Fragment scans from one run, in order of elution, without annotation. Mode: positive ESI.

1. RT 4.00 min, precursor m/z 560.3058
89.058 5
102.068 2
133.085 9
144.073 3
149.057 2
166.089 2
177.108 3
188.100 2
221.134 1
233.079 3
243.089 1
249.143 3
337.101 28
338.104 3
349.163 2
351.176 2
351.201 2
407.052 1
557.293 7
557.800 3
558.299 2
558.800 1
560.305 100

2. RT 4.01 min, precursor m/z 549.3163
133.084 8
177.109 4
233.076 12
237.106 5
337.102 100
338.106 14
339.108 3
365.133 3

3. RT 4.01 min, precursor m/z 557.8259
89.060 81
102.068 15
124.080 30
131.073 19
133.084 100
144.076 61
149.054 31
151.036 19
166.089 25
177.111 87
181.045 14
221.134 22
233.078 15
259.059 15
259.082 16
267.053 24
277.093 81
278.103 14
333.164 16
337.098 19
349.161 20
349.196 23
351.167 14
409.066 14
555.179 27
555.290 20
555.337 20
556.184 17

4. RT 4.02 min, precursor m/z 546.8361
133.084 3
177.109 4
233.077 16
337.102 100
338.106 22

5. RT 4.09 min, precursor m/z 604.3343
89.060 11
102.066 7
124.078 5
133.085 23
134.084 3
144.075 6
146.093 4
155.103 3
166.089 4
177.111 10
221.133 3
261.108 4
287.122 4
289.137 5
291.149 4
293.134 3
337.101 9
365.131 13
366.132 3
409.051 3
427.168 3
601.321 9
601.819 4
602.328 7
604.331 100

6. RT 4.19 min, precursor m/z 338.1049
105.035 36
215.021 45
336.181 24
338.103 100

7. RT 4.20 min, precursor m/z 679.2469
337.102 49
338.105 11
363.174 4
365.133 100
365.191 10
366.137 32
367.141 6
367.176 4

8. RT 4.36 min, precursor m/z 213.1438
77.040 5
95.047 12
105.033 100
106.037 10
123.080 5
149.058 48
150.059 6

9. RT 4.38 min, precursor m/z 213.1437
77.040 6
95.049 13
105.033 100
106.036 7
133.099 6
149.058 36
150.058 7
167.034 4

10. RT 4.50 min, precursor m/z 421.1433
149.059 7
152.993 6
180.986 15
187.141 5
215.020 7
251.134 5
261.110 5
283.073 5
333.086 5
335.181 7
418.216 5
419.237 51
421.142 100

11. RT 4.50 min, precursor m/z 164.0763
77.038 16
95.049 25
105.034 100
106.034 6

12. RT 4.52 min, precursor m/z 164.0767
77.039 19
95.049 24
105.034 100
106.038 8

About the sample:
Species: Homo sapiens
Instrument: maXis
Preparation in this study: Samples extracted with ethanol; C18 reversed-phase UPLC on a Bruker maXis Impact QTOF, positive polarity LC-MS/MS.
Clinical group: healthy late preterm infant
Material: skin swab
Method: C18 RP-UPLC maXis Impact positive mode
Tags: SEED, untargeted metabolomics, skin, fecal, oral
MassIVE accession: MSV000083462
